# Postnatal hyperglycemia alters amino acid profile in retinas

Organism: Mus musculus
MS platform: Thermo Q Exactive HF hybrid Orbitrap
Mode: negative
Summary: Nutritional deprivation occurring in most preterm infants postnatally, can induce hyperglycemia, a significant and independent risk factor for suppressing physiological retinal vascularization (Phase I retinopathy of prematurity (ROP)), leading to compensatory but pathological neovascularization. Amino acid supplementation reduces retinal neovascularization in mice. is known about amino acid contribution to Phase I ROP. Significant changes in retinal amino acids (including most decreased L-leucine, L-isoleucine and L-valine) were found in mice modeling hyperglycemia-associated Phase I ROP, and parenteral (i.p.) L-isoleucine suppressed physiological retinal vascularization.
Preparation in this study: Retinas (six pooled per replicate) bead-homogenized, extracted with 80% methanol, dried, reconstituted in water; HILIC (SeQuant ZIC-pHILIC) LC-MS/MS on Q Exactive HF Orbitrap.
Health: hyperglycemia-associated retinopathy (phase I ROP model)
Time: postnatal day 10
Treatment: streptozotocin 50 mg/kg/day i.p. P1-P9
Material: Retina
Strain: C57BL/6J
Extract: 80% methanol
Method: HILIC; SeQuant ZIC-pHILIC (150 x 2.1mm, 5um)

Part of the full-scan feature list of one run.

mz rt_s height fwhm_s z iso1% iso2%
190.0170 382 9.2e4 19 - - -
147.0665 382 7.9e4 19 - - -
106.0205 382 3.6e4 9 - - -
161.0459 382 3.4e4 13 - - -
160.0619 382 3.3e4 9 - - -
112.0392 382 2.6e4 28 - - -
293.9640 382 2.2e4 14 - - -
271.9610 382 2.2e4 11 - - -
185.0821 382 1.7e4 9 - - -
88.0392 384 1.2e5 25 - - -
203.0317 385 7.1e4 14 - - -
135.0440 386 1.1e5 17 1 9 -
163.0390 386 7.0e4 18 1 11 -
93.0001 388 9.7e4 22 - - -
197.0308 388 3.7e4 7 - - -
144.0654 388 3.2e4 22 - - -
434.0871 389 3.8e4 13 - - -
371.0081 389 3.0e4 15 - - -
167.0162 389 2.9e4 21 - - -
454.0509 389 1.8e4 9 - - -
278.1240 389 1.7e4 17 - - -
305.0363 390 1.2e5 18 1 10 -
118.9170 390 1.1e5 6 - - -
181.0061 390 3.9e4 14 - - -
447.1017 390 3.9e4 10 - - -
432.0691 390 3.7e4 10 - - -
204.0326 390 3.7e4 21 - - -
165.9786 390 3.6e4 14 - - -
231.0439 390 2.0e4 19 - - -
133.0507 394 9.3e4 8 - - -
96.9763 394 6.8e4 130 - - -
448.1031 394 3.1e4 17 - - -
187.1078 394 2.5e4 27 - - -
184.0617 394 2.2e4 8 - - -
434.1414 395 2.4e4 15 - - -
460.1569 395 1.9e4 19 - - -
531.0957 397 5.8e4 17 1 20 -
243.1282 397 4.7e4 13 - - -
301.1401 397 3.6e4 22 - - -
362.9875 397 2.2e4 15 - - -
308.0619 397 2.2e4 23 - - -
431.1780 397 2.0e4 15 - - -
210.0433 397 1.8e4 16 - - -
509.1137 398 1.8e5 16 1 20 -
116.9273 398 8.6e4 25 - - -
435.0889 398 4.8e4 25 1 26 -
121.0282 398 3.4e4 18 - - -
322.9881 398 3.0e4 28 - - -
96.9836 398 2.3e4 44 - - -
386.1204 398 1.8e4 15 - - -
133.0507 400 1.1e5 6 - - -
112.0158 400 8.8e4 14 - - -
298.1057 400 7.4e4 20 1 17 -
454.1498 400 4.7e4 19 - - -
515.1088 400 4.0e4 15 - - -
309.0336 400 2.8e4 24 - - -
188.0568 400 1.8e4 29 - - -
131.0351 401 1.5e5 8 - - -
111.0392 401 1.1e5 11 - - -
542.1759 401 5.1e4 14 1 31 -
360.9979 401 4.5e4 20 - - -
142.0498 401 3.3e4 21 - - -
304.0784 401 3.3e4 19 - - -
152.0342 401 3.2e4 21 - - -
139.0501 401 2.6e4 19 - - -
156.0655 401 2.0e4 22 - - -
110.9978 403 1.5e5 18 - - -
110.0235 403 1.0e5 19 - - -
244.0589 403 6.7e4 20 - - -
430.1228 403 6.5e4 13 1 20 -
125.8991 403 5.2e4 86 - - -
341.0386 403 2.5e4 21 - - -
140.0342 403 2.4e4 19 - - -
381.0060 403 2.4e4 30 - - -
103.0203 403 2.1e4 15 - - -
127.8961 403 2.1e4 27 - - -
411.1089 403 2.0e4 15 - - -
495.1175 404 1.2e5 16 1 22 -
200.0555 404 6.7e4 18 - - -
173.0944 404 4.6e4 9 - - -
423.0646 404 3.5e4 13 - - -
494.1212 404 2.8e4 16 - - -
122.0235 404 1.8e4 21 - - -
111.0398 406 1.6e5 18 - - -
433.0732 406 8.9e4 23 1 20 -
180.0326 406 8.8e4 15 - - -
243.1305 406 6.4e4 18 1 11 -
348.0682 406 3.5e4 24 - - -
481.1938 406 3.2e4 19 - - -
204.0632 406 2.8e4 13 - - -
413.1674 406 2.6e4 23 - - -
591.1056 406 2.4e4 13 - - -
103.0576 406 2.2e4 10 - - -
140.0705 406 1.7e4 47 - - -
164.1079 407 1.2e5 13 1 11 -
424.1029 407 8.4e4 18 1 16 -
120.0442 407 4.1e4 7 - - -
324.9860 407 2.9e4 16 - - -
588.1439 407 2.9e4 12 - - -
255.0440 407 2.3e4 15 - - -
